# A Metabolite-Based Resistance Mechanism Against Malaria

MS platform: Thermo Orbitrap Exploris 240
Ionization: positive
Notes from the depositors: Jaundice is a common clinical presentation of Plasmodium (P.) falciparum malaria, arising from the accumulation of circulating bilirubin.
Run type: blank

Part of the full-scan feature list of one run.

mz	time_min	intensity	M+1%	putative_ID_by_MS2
194.1172	10.36	3.7e5	-
118.0860	10.36	3.2e5	-
74.0963	10.41	6.7e6	0
76.0391	10.41	1.5e5	-
113.1071	10.44	3.0e5	-
171.1489	10.44	2.3e5	-	C9H18N2O [M+H]+
185.9831	10.49	1.1e6	-
194.1172	10.49	3.7e5	-
74.0963	10.53	6.6e6	0
130.1588	10.53	4.4e5	-
74.0963	10.58	6.5e6	0
74.0963	10.64	6.6e6	-
194.1172	10.64	3.6e5	-
118.0860	10.65	3.2e5	-
115.1228	10.65	2.7e5	-	C6H15N2+
74.0963	10.68	6.5e6	-
139.1227	10.68	1.9e5	-	C8H15N2+
74.0963	10.73	6.6e6	-
113.1071	10.84	2.8e5	-
132.1017	10.85	1.7e5	-	C6H14NO2+
118.0860	10.88	3.2e5	-
83.0602	10.88	1.7e5	-	C4H7N2+
74.0963	10.95	6.8e6	-
194.1172	10.95	3.5e5	-
153.0769	10.96	5.7e5	-
111.0915	11.02	7.4e5	-	C6H11N2+
76.0391	11.02	1.7e5	-
115.1227	11.07	2.8e5	-	C6H15N2+
74.0963	11.12	6.9e6	-
113.1071	11.12	2.8e5	-
74.0963	11.15	6.4e6	-
111.0914	11.18	7.3e5	-	C6H11N2+
194.1172	11.27	3.7e5	-
74.0963	11.30	6.4e6	-
74.0963	11.33	6.7e6	-
194.1172	11.44	3.6e5	-
74.0963	11.45	6.6e6	-
74.0963	11.52	5.8e6	-
118.0860	11.52	3.1e5	-
76.0391	11.52	1.7e5	-
74.0963	11.62	6.4e6	-
194.1171	11.62	3.6e5	-
76.0391	11.65	1.6e5	-
113.1071	11.67	2.8e5	-
171.1489	11.67	2.4e5	-	C9H18N2O [M+H]+
74.0963	11.72	6.3e6	-
74.0963	11.76	6.4e6	-
98.0710	11.79	5.8e5	-
85.0758	11.79	1.4e5	-
111.0915	11.81	6.3e5	-	C6H11N2+
74.0963	11.82	6.5e6	-
113.1071	11.87	2.7e5	-
74.0963	11.90	6.0e6	-
194.1172	11.91	3.7e5	-
74.0963	11.93	6.1e6	-
74.0963	11.96	6.0e6	-
74.0963	11.99	6.1e6	-
194.1172	12.01	3.6e5	-
171.1489	12.02	2.4e5	-	C9H18N2O [M+H]+
118.0860	12.07	3.3e5	-
162.0966	12.11	1.0e6	-
74.0963	12.13	6.1e6	-
74.0963	12.19	6.0e6	-
74.0963	12.24	6.2e6	-
76.0391	12.27	1.7e5	-
194.1172	12.33	3.6e5	-
74.0963	12.36	6.1e6	-
74.0963	12.42	6.0e6	-
167.0125	12.45	4.1e5	-
171.1489	12.45	2.5e5	-	C9H18N2O [M+H]+
74.0963	12.50	6.0e6	-
74.0963	12.53	5.9e6	-
194.1172	12.54	3.5e5	-
83.0602	12.54	1.7e5	6	C4H7N2+
74.0963	12.57	5.9e6	-
185.9831	12.59	1.0e6	-
167.0125	12.59	4.3e5	-
74.0963	12.63	6.1e6	-
111.0915	12.63	5.5e5	-	C6H11N2+
194.1172	12.63	3.9e5	-
113.1071	12.71	2.7e5	-
74.0963	12.73	6.0e6	-
111.0914	12.73	5.6e5	-
194.1172	12.73	3.7e5	-
118.0860	12.73	3.2e5	-
194.1172	12.86	3.7e5	-
74.0963	12.88	5.9e6	-
118.0860	12.89	3.2e5	-
111.0915	12.91	5.6e5	-
74.0963	12.94	5.8e6	-
194.1172	12.99	3.6e5	-
74.0963	13.03	6.0e6	-
111.0915	13.03	5.6e5	-	C6H11N2+
118.0860	13.03	3.6e5	-
181.1388	13.06	5.0e6	-
180.1354	13.06	2.5e5	-
203.1207	13.06	2.0e5	-
88.0755	13.09	2.4e5	-	C4H10NO+
113.1071	13.23	2.6e5	-
74.0963	13.31	5.6e6	-
194.1172	13.31	3.6e5	-
74.0963	13.34	5.7e6	-
225.1264	13.37	2.2e5	-	C8H21N2O3S+
153.1327	13.39	1.2e6	-
118.0860	13.39	3.5e5	-
74.0963	13.42	5.4e6	-
194.1172	13.45	3.7e5	-
194.1172	13.49	3.8e5	-
125.9860	13.51	2.4e5	-
74.0963	13.52	5.6e6	-
249.0449	13.52	9.8e5	-
83.0602	13.59	1.6e5	-	C4H7N2+
74.0963	13.65	5.7e6	-
194.1172	13.66	3.6e5	-
194.1172	13.75	3.7e5	-
74.0963	13.82	5.4e6	-
74.0963	13.83	5.3e6	-
74.0963	13.91	5.4e6	-
194.1172	13.95	3.7e5	-
74.0963	14.01	5.6e6	0
118.0860	14.01	3.3e5	-
74.0963	14.15	5.5e6	-
194.1172	14.15	3.8e5	-
74.0963	14.23	5.2e6	-
74.0963	14.26	5.3e6	-
74.0963	14.30	5.5e6	-
194.1172	14.37	3.8e5	-
74.0963	14.40	5.4e6	-
74.0963	14.43	5.3e6	-
194.1172	14.43	3.6e5	-
74.0963	14.47	5.4e6	-
74.0963	14.53	5.5e6	-
185.9830	14.63	9.8e5	-
111.0914	14.63	4.8e5	-	C6H11N2+
194.1172	14.64	3.8e5	-
74.0963	14.72	5.5e6	-
74.0963	14.86	5.0e6	-
194.1172	14.86	3.8e5	-
74.0963	14.89	5.2e6	-
194.1172	14.90	3.7e5	-
74.0963	14.94	5.3e6	-
130.1588	14.95	4.2e5	-
74.0963	15.04	5.3e6	-
118.0860	15.06	3.3e5	-
74.0963	15.15	5.5e6	-
194.1172	15.24	3.8e5	-
64.0156	15.24	1.6e5	-
74.0963	15.29	5.2e6	-
74.0963	15.32	5.3e6	-
185.9831	15.38	1.5e6	-
74.0963	15.41	5.1e6	-
74.0963	15.46	5.6e6	-
194.1172	15.53	3.8e5	-
74.0963	15.56	4.9e6	-
194.1172	15.59	3.5e5	-
144.9566	15.63	2.1e5	-
185.9831	15.66	1.5e6	-
74.0963	15.67	5.3e6	-
194.1171	15.67	3.7e5	-
74.0963	15.78	5.2e6	-
118.0860	15.78	3.4e5	-
194.1172	15.82	3.6e5	-
74.0963	15.98	5.6e6	-
841.4445	16.09	1.3e5	-
184.9852	16.14	6.9e5	-
841.3894	16.17	1.3e5	-
194.1172	16.18	3.7e5	-
76.0391	16.25	2.2e5	-
171.1489	16.28	2.8e5	-	C9H18N2O [M+H]+
841.2776	16.28	1.3e5	-
194.1172	16.29	3.5e5	-
132.1017	16.34	1.7e5	-	C6H14NO2+
74.0963	16.37	5.7e6	-
194.1172	16.37	3.8e5	-
890.8236	16.42	1.2e5	-
194.1172	16.48	3.5e5	-
841.3337	16.48	1.6e5	-
841.4443	16.50	1.4e5	-
797.0004	16.51	1.3e5	-
74.0963	16.54	5.7e6	-
841.2226	16.57	1.1e5	-
74.0963	16.60	5.2e6	-
90.0911	16.62	1.2e5	-
194.1172	16.63	3.8e5	-
100.1118	16.67	1.6e5	-	C6H14N+
74.0963	16.71	5.2e6	-
194.1172	16.74	3.7e5	-
74.0963	16.76	5.5e6	-
151.0350	16.77	3.8e5	-
841.2774	16.82	1.2e5	17
130.1588	16.85	4.2e5	-
194.1172	16.87	3.6e5	-
74.0963	16.91	5.2e6	-
194.1172	16.98	3.7e5	-
194.1172	17.07	3.8e5	-
74.0963	17.08	5.7e6	-
74.0963	17.27	5.5e6	-
194.1172	17.27	3.9e5	-
111.0914	17.36	5.0e5	-	C6H11N2+
74.0963	17.38	6.5e6	-
74.0963	17.39	6.9e6	-
74.0963	17.44	8.6e6	-
102.1275	17.47	1.6e5	-	C6H16N+
194.1173	17.48	3.1e5	-
88.0755	17.48	2.6e5	-	C4H10NO+
74.0963	17.58	9.7e6	-
111.0915	17.59	6.1e5	-	C6H11N2+
115.1228	17.61	3.6e5	7	C6H15N2+
185.9831	17.62	8.5e5	-
113.1071	17.62	3.1e5	-	C6H13N2+
167.1540	17.62	1.1e5	13
74.0963	17.64	9.9e6	5
74.0963	17.68	1.0e7	0
111.0915	17.68	5.9e5	-	C6H11N2+
115.1228	17.68	3.2e5	-	C6H15N2+
194.1173	17.68	2.7e5	-
171.1489	17.93	2.6e5	-	C9H18N2O [M+H]+
74.0963	17.95	5.8e6	-
85.0759	17.96	1.9e5	-
98.0711	17.96	1.4e5	-
74.0963	18.01	5.7e6	-
85.0758	18.07	4.1e5	-
98.0710	18.07	2.5e5	-
74.0963	18.18	4.2e6	-
98.0710	18.18	4.6e5	-
85.0758	18.18	3.5e5	-
74.0963	18.22	4.0e6	-
74.0963	18.30	4.5e6	-
98.0710	18.32	4.8e5	-
85.0758	18.32	4.3e5	-
74.0963	18.36	4.3e6	-
76.0391	18.36	2.6e5	3
194.1173	18.43	1.2e5	-
98.0711	18.46	2.9e5	-	C4H8N3+
74.0963	18.49	5.1e6	-
74.0963	18.56	4.8e6	-
85.0758	18.63	8.7e5	6	C4H9N2+
74.0963	18.66	4.6e6	-
87.0915	18.66	1.3e5	-
131.0813	18.66	1.2e5	-
128.1180	18.66	1.2e5	-
98.0711	18.67	3.2e5	-	C4H8N3+
74.0963	18.69	4.7e6	-
74.0963	18.78	4.4e6	-
98.0710	18.81	3.9e5	5
124.0867	18.81	1.7e5	-
131.0813	18.81	1.5e5	-
74.0963	18.86	4.3e6	-
76.0391	18.90	3.0e5	-
74.0963	18.98	3.7e6	-
85.0758	19.10	8.0e5	5
98.0710	19.10	2.2e5	-
194.1172	19.14	1.2e5	-
85.0758	19.24	7.0e5	-	C4H9N2+
194.1172	19.24	1.1e5	-
74.0963	19.28	3.9e6	-
74.0963	19.31	4.1e6	-
85.0758	19.31	1.3e6	5	C4H9N2+
98.0710	19.31	3.1e5	4
87.0914	19.31	1.9e5	-
128.1180	19.31	1.8e5	-
131.0813	19.31	1.4e5	-
124.0867	19.31	1.3e5	-
110.0710	19.31	1.1e5	-
74.0963	19.43	4.1e6	-
60.0443	19.46	4.4e5	-
98.0710	19.48	3.0e5	-
124.0867	19.48	1.2e5	-
131.0813	19.54	1.7e5	-
110.0711	19.54	1.1e5	-
98.0710	19.55	3.3e5	-	C4H8N3+
124.0867	19.55	1.7e5	-
87.0915	19.55	1.3e5	-
60.0443	19.74	5.0e5	-
194.1172	19.77	1.2e5	-
98.0710	19.86	3.9e5	5
124.0867	19.86	2.2e5	-
131.0813	19.86	1.8e5	-
194.1172	19.86	1.3e5	-
110.0710	19.86	1.3e5	-
85.0758	19.89	1.2e6	7
